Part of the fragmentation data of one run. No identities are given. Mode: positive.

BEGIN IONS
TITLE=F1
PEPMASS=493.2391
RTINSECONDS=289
141.0937 234
199.1167 227
209.1364 217
217.0790 178
227.1488 185
233.1108 227
235.1275 208
245.0673 211
249.1119 354
351.2412 188
354.1271 243
360.1041 191
399.2434 266
401.1502 185
458.2038 195
459.3250 185
491.1725 195
493.2379 999
END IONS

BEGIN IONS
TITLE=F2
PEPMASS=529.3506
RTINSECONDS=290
93.0700 126
111.0807 112
125.0949 215
135.0440 116
141.0866 126
173.0843 120
179.1041 126
199.1055 120
211.1335 114
291.2001 128
313.1893 112
318.1660 135
347.1290 130
430.6766 120
433.1844 118
509.3575 120
527.3170 155
529.3468 999
END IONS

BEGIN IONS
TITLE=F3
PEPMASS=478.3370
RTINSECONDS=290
80.0116 149
107.0840 159
148.0876 144
204.0887 270
205.1014 154
249.1077 144
261.1046 166
262.2508 144
280.2631 149
290.2477 142
318.1873 147
323.1962 144
382.2000 142
442.3124 253
446.2276 154
460.3246 227
475.2558 151
478.3326 999
END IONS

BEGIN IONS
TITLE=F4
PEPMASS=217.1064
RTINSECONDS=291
97.0647 508
99.0450 633
105.0571 410
106.0559 482
111.0453 419
111.1143 170
116.9797 500
119.0291 170
125.1038 606
133.9236 384
144.0847 134
155.0676 526
173.0797 999
175.0988 375
183.1037 392
199.0972 303
201.0993 214
217.1085 669
END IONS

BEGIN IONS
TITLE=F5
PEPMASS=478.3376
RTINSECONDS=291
137.0986 356
163.0752 337
182.0829 350
186.0747 718
204.0891 418
221.0779 412
249.2396 375
276.2701 506
282.1863 387
385.2414 381
389.2248 350
394.3035 350
419.2840 350
442.3098 999
459.3323 375
461.3226 350
468.6932 387
478.3390 699
END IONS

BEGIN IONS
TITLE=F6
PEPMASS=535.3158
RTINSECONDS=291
97.0667 902
140.1154 944
163.1819 805
184.0734 861
211.1018 847
262.0416 832
273.1826 847
275.1445 791
280.1329 999
285.1428 902
289.1785 874
293.2188 986
295.1862 805
321.1588 888
348.1484 957
363.1853 791
517.3389 819
533.3115 999
END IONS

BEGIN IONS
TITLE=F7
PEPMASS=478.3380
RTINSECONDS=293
99.0470 295
151.1075 325
177.9461 315
186.0910 325
220.1182 310
222.0936 576
245.1327 418
253.1456 443
261.1100 610
347.2217 295
393.1950 310
395.2773 310
441.2445 512
443.3085 300
459.1491 359
461.3344 325
461.9392 340
478.3344 999
END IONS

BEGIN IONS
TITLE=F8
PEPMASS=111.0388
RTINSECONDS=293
79.0154 451
88.0235 999
96.0119 411
100.0271 572
END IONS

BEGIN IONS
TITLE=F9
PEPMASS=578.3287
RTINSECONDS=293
118.0616 584
129.0546 554
131.0474 544
135.1226 554
143.1027 692
155.1096 554
161.1288 544
219.0989 574
227.1257 999
241.1371 554
241.1587 564
275.1247 623
477.2838 653
520.3365 702
527.2795 554
544.3048 613
560.3057 574
563.3414 613
END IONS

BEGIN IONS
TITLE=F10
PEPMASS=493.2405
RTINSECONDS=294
95.0500 159
129.0568 126
150.0999 164
185.1348 175
189.0722 139
227.1308 123
271.1458 144
280.2193 132
288.2427 128
295.1519 121
310.2130 139
323.0746 126
330.8063 155
371.1884 153
383.1371 139
397.1902 137
455.3550 144
493.2439 999
END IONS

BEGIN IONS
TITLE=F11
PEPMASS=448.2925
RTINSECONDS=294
97.1038 599
107.0861 374
129.0523 337
133.0635 898
191.1169 342
197.1383 443
225.0473 342
227.1275 999
228.1295 353
243.1680 358
245.1340 475
283.0852 379
285.1493 385
296.1295 379
319.1773 342
413.2462 924
414.2538 599
415.2352 363
END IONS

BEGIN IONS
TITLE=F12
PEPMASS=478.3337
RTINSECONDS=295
124.0830 491
125.0682 620
155.0427 534
230.1005 448
245.1424 999
253.1748 456
275.9066 525
297.1772 560
310.0589 603
320.1654 508
333.1679 482
358.0547 439
367.2654 439
443.1881 491
443.2509 456
459.3405 517
460.3267 560
461.3066 508
END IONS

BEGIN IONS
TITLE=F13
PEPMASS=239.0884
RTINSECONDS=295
97.0686 186
105.0347 253
133.1035 111
163.0742 430
164.0540 213
175.1461 265
180.0098 174
183.0713 233
187.0059 209
196.1042 272
204.8007 24
216.0551 130
219.1341 245
220.1712 241
221.1102 178
221.1546 134
237.0794 213
239.0897 999
END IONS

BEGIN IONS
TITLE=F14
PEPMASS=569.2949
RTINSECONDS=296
107.0840 440
141.0889 258
153.0920 237
166.0896 271
167.1134 258
175.1461 284
227.1278 402
267.1279 279
276.1807 279
279.1986 233
308.0878 262
379.2248 351
471.1702 233
517.3251 233
540.4895 271
566.3449 415
567.3240 254
569.2941 999
END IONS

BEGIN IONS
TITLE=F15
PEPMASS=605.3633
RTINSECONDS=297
85.0297 723
173.0896 999
180.0898 563
191.1115 563
227.1308 786
245.0673 638
292.1983 585
300.0871 670
345.0616 574
379.2520 574
389.1912 648
397.1876 574
405.2217 691
415.2069 627
434.2443 563
439.2672 723
574.3638 585
589.3246 606
END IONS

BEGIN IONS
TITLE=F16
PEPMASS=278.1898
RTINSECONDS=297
117.0700 504
167.0826 428
169.0878 554
171.1335 504
178.0919 546
189.0887 369
203.0265 537
222.0009 487
231.1088 403
233.1260 999
239.1593 495
242.0671 504
243.2067 445
251.0695 479
259.2013 437
261.1445 512
261.1670 378
278.1921 789
END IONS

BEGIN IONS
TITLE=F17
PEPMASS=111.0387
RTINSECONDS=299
82.8477 29
90.5234 380
96.0040 288
98.0621 63
98.5114 999
99.0153 341
99.5283 283
END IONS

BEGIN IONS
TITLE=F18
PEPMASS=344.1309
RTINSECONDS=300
95.0868 431
153.0908 484
155.0747 394
171.0970 394
179.9590 348
183.0685 409
193.0841 333
207.1172 431
251.0724 379
255.1873 333
293.1844 409
301.0864 348
307.1881 416
309.2297 371
310.6822 454
327.2650 348
342.2606 356
344.1284 999
END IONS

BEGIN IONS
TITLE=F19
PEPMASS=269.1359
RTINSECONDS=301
80.9461 105
109.0618 128
117.0893 142
125.0637 117
135.1132 165
163.0040 157
188.1275 128
204.9913 128
209.1564 137
229.9527 111
247.0630 43
247.0848 117
251.1607 142
252.1352 171
269.1371 999
END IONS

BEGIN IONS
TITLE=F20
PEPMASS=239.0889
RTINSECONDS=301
111.0807 451
123.0797 271
126.1018 223
150.9022 348
163.0776 369
176.0760 223
203.8430 136
215.1705 119
217.1082 288
227.8053 152
231.0453 293
239.0861 999
END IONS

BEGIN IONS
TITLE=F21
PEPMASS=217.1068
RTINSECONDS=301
111.0451 210
132.0848 249
155.0708 215
155.8531 124
173.0778 373
174.0795 215
179.9404 239
181.0975 301
183.9546 205
200.0181 201
207.1402 401
217.1064 999
END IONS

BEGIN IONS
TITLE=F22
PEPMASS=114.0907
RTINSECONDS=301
91.5363 134
96.9902 105
102.5093 145
114.0908 999
END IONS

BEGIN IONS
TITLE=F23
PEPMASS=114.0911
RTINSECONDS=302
75.6572 114
77.0922 75
94.1973 102
114.0919 999
END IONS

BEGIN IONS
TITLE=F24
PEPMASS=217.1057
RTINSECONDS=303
97.9894 359
121.0634 320
147.0492 384
156.0072 314
173.0791 263
175.0936 346
191.1472 282
198.0522 365
201.1191 205
207.1174 506
212.0936 269
214.1105 301
217.1056 999
END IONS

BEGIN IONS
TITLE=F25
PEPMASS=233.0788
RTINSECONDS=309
145.0577 148
167.9474 261
168.9949 295
173.0783 363
173.0982 380
185.1783 57
194.0885 57
215.2292 221
217.1068 999
217.1420 477
218.1145 182
233.0772 676
END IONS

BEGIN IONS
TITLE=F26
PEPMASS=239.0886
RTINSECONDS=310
119.0856 245
158.9987 390
161.1164 146
163.0754 324
164.0848 351
175.0938 337
175.1174 324
179.1070 225
179.1416 311
181.1267 265
192.0776 370
199.9819 582
200.2153 337
205.0828 265
206.2060 60
222.0072 251
239.0903 999
END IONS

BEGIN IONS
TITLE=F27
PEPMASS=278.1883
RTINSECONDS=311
90.9743 124
105.0654 113
109.1014 209
114.0378 147
123.1350 209
149.0352 333
150.0952 254
178.0789 282
183.1362 215
191.0843 119
201.0432 226
209.1137 215
216.0788 169
218.0851 282
233.1354 237
239.0889 299
259.1697 175
278.1896 999
END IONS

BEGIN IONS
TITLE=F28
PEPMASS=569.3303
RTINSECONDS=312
133.0967 209
140.0684 227
169.0853 209
170.1157 224
181.1051 253
215.1905 235
229.1577 250
291.1867 276
313.2000 235
350.2007 220
377.2315 246
401.0827 227
499.2995 216
531.2717 235
567.2888 242
567.3423 320
567.3586 339
569.3282 999
END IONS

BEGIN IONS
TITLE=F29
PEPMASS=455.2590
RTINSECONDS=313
123.0776 236
125.0327 225
137.0893 252
147.1192 198
163.0829 225
165.1227 236
176.0735 221
178.1318 172
191.1473 229
217.1201 198
234.1045 255
239.1501 214
277.1729 187
294.1864 244
361.1953 214
419.3370 252
421.2499 225
455.2627 999
END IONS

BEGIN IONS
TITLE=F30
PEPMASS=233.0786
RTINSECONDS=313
135.0717 410
155.0674 315
155.0996 431
157.1389 164
173.0885 459
214.0667 246
217.1012 999
233.0793 862
END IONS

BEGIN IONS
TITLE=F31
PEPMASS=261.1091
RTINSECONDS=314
107.0881 342
109.0950 594
115.0376 630
145.1030 477
153.1277 405
156.0940 522
163.1106 414
184.1407 333
191.9615 54
204.0872 450
204.1355 441
225.1457 369
227.1247 459
227.1697 486
228.1986 468
245.0734 243
245.1754 999
261.1061 936
END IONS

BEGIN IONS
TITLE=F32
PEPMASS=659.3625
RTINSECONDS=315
101.0653 639
136.0693 543
147.1118 543
161.1413 596
171.0997 710
213.1199 526
233.1562 508
251.0946 666
277.2157 666
415.2311 999
445.2705 639
531.3359 570
548.1049 535
609.3793 535
640.3064 491
650.5994 587
657.3665 639
657.4219 692
END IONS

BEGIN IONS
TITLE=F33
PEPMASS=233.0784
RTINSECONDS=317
101.0612 281
111.0387 229
112.9574 253
123.1149 173
127.1084 193
151.0732 197
153.0883 189
155.0723 425
164.8901 104
173.0816 277
173.1077 209
174.0847 173
188.1030 345
205.0055 237
208.9753 165
217.1058 999
218.1039 221
233.0810 514
END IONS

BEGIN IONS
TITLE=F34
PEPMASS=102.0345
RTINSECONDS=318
78.9676 450
80.0329 571
88.0217 999
97.0254 450
102.0329 585
END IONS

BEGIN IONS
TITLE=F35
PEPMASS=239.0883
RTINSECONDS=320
89.0561 121
163.0746 377
165.1304 136
177.1647 75
185.0809 160
195.1201 136
215.1329 51
216.1166 40
217.2345 72
239.0905 999
END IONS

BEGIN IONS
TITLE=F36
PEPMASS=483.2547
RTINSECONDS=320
99.0451 342
123.1217 325
140.0684 348
143.0724 348
151.1100 325
172.1051 388
175.1068 394
185.1350 331
209.0733 325
263.0790 388
295.1920 377
296.1435 388
301.2041 331
329.1382 337
341.1917 342
372.1967 417
385.1870 382
483.2581 999
END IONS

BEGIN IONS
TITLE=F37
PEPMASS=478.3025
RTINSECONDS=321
107.0862 310
108.8647 366
127.1063 360
135.0464 329
189.0505 527
213.1605 428
227.1288 372
245.1377 354
249.1613 354
273.1701 316
293.1437 447
294.2103 329
304.2687 410
423.2707 335
424.2856 422
443.2860 515
444.3025 360
478.2998 999
END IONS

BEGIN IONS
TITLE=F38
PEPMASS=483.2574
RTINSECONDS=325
91.0539 237
113.0612 209
125.0950 217
144.1062 319
164.0821 213
191.0704 250
217.1260 250
275.0753 250
293.1168 287
293.1814 237
313.1508 225
320.1372 209
326.3634 217
347.1774 242
354.7524 340
422.2161 270
480.2723 323
483.2561 999
END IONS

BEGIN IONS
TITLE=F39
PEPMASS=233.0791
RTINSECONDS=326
111.0389 176
151.0807 331
155.0710 347
169.9861 267
173.0844 283
174.0797 299
188.2014 353
197.1273 267
215.1795 235
216.8303 118
217.1053 999
217.9940 208
218.1143 305
218.2435 107
221.1311 219
231.0576 272
231.1211 240
233.0786 460
END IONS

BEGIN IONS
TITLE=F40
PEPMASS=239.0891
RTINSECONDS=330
151.0758 193
163.0735 239
163.1717 55
181.1265 187
199.2066 138
204.1840 169
215.0278 169
219.9974 83
223.1637 196
235.0910 202
239.0855 999
END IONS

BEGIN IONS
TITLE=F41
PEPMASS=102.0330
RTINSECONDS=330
82.5368 714
83.8769 651
88.0210 999
88.3259 98
88.4156 205
97.0288 972
99.5343 722
END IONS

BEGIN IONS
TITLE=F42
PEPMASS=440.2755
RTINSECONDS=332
103.0475 165
135.0796 149
160.0179 149
169.1395 144
233.1594 142
237.1529 162
239.0978 183
245.1700 144
268.2634 999
269.2606 296
319.0993 144
330.8534 170
371.2766 134
380.2127 149
390.2755 134
402.1622 160
425.2932 203
438.0098 136
END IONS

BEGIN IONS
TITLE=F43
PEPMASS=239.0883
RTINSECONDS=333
95.0850 240
123.1195 357
135.1134 262
147.8168 296
153.1279 312
163.0752 296
181.0891 195
196.1210 352
203.1059 257
210.0949 318
214.9900 385
217.1377 167
220.0622 184
220.9272 218
221.0454 218
239.0898 999
END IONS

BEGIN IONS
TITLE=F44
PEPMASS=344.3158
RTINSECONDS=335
97.0725 313
105.0337 627
106.0365 259
149.0586 422
164.0795 251
183.0945 255
186.0448 280
242.2497 418
263.2756 276
267.0598 255
273.2648 368
276.2654 259
278.2793 313
288.2626 268
308.2974 999
309.3026 276
324.9427 289
344.3184 639
END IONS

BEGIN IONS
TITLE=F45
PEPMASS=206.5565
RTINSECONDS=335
105.0321 999
105.9638 94
125.9859 238
160.9850 177
179.0023 158
186.0476 230
195.0457 407
196.0653 102
197.0098 256
198.0159 204
199.0410 106
204.0555 377
END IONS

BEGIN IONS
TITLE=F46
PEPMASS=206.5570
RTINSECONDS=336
105.0335 999
106.0365 113
143.9726 110
156.8227 100
160.9894 199
161.9955 189
164.1432 110
179.0007 168
179.9672 189
187.1147 72
195.0494 281
196.9682 158
197.0106 515
197.0352 223
203.9454 172
204.0554 906
END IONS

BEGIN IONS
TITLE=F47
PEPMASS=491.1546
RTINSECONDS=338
83.0470 219
149.0592 550
184.0800 246
209.0532 230
245.0924 246
254.1313 250
289.1381 219
302.1572 246
305.1814 254
320.2512 222
323.2108 226
326.2127 304
333.2263 219
333.9380 234
334.0958 999
337.1133 441
475.1040 230
489.2934 273
END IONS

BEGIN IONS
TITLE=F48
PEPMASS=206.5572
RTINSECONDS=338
105.0327 919
106.0355 456
117.8522 176
159.8973 136
160.9872 264
160.9919 216
173.1237 336
179.0057 232
188.0733 288
189.0752 336
189.1244 368
195.0444 999
195.8483 240
196.1239 368
197.0074 488
198.0188 352
202.0167 344
204.0520 919
END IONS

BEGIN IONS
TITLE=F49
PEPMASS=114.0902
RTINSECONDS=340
89.8118 164
91.5420 317
114.0902 999
END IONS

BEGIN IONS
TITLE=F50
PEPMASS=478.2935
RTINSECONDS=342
108.0571 735
129.0883 643
159.1187 643
184.0785 643
189.1212 907
231.1539 712
271.2034 723
309.1422 655
337.1966 689
337.2691 999
342.1832 609
360.2282 666
366.3893 597
434.7204 620
443.1794 643
454.2882 758
458.3777 792
476.2666 884
END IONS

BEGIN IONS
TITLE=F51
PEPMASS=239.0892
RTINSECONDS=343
105.0305 224
111.0660 81
121.0983 190
146.1200 29
164.0972 200
184.0813 309
187.1608 214
195.1448 238
221.1190 233
239.0906 999
END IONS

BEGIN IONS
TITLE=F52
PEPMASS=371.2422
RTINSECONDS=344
93.0739 100
97.1029 107
107.0877 131
127.1113 150
132.9843 131
173.1341 102
189.1142 114
190.1186 103
227.1321 167
263.1273 100
297.2220 105
298.1241 134
306.9446 126
323.1784 103
331.1826 109
369.1768 121
369.2303 109
371.2431 999
END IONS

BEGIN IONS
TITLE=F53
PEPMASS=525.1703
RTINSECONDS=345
94.0739 131
112.0867 134
125.0349 141
151.0807 172
163.1083 172
177.0932 134
208.1057 127
224.1270 129
227.1306 136
239.0948 129
267.1184 146
362.3169 129
389.0866 158
401.3257 141
419.2597 141
421.0894 129
523.3323 227
525.1765 999
END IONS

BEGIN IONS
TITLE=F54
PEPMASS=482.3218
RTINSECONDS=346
101.0594 314
104.1037 393
124.9971 281
127.0727 326
133.0872 348
175.0910 270
184.0736 999
272.1749 348
279.1556 270
283.1624 342
299.2583 275
313.1790 365
325.1865 292
341.1732 309
348.2115 286
365.1239 292
464.3108 415
482.3237 842
END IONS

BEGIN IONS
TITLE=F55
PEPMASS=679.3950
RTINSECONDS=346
126.0997 367
127.0361 462
151.0758 441
163.0634 425
171.0946 420
189.1614 409
245.2275 462
246.2327 441
263.2365 999
264.0924 356
265.2534 383
283.1724 484
337.2759 510
355.2824 760
365.1277 462
526.7275 367
625.4207 377
677.4109 436
END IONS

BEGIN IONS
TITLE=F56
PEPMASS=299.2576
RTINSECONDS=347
87.0803 217
95.0859 527
97.1023 217
109.0978 217
127.0703 231
135.1202 258
155.1442 448
183.0820 272
239.0885 220
239.1100 317
246.0485 217
255.2540 214
263.2387 282
277.1925 227
280.1594 245
281.2440 324
282.2776 348
299.2599 999
END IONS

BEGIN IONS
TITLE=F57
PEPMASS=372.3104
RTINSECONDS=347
85.0280 132
105.0693 138
107.0799 97
144.0989 116
145.1053 95
175.1434 114
181.0836 108
247.2255 104
249.1390 93
261.1801 91
300.2075 95
312.1698 122
319.2278 100
335.2212 100
337.2078 99
338.3112 93
354.1682 110
372.3117 999
END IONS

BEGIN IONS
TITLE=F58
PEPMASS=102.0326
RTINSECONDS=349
79.0162 465
88.0216 500
90.5007 472
90.5310 375
90.7827 243
99.5308 999
END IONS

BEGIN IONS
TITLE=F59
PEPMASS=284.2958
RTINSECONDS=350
99.0807 325
113.0949 349
120.0877 289
133.0875 445
138.0033 217
167.1444 223
197.1273 241
224.1686 229
237.1866 247
243.1975 253
249.1926 295
249.2177 271
250.2481 54
265.1368 235
269.1692 247
271.6962 132
284.2975 999
END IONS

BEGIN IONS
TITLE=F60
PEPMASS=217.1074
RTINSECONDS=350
86.0575 219
111.0472 518
173.0810 999
175.1015 357
181.0837 175
181.1533 262
183.1064 277
199.0943 379
217.1048 824
END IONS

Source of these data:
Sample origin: Homo sapiens
Mass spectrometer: maXis
Run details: method: C18 reverse phase, ESI positive, maXis; clinical group: psoriasis; extract: ethanol-water (1:1); material: skin swab
Project: Metabolites of psoriasis vs healthy skin Pilot study
Repository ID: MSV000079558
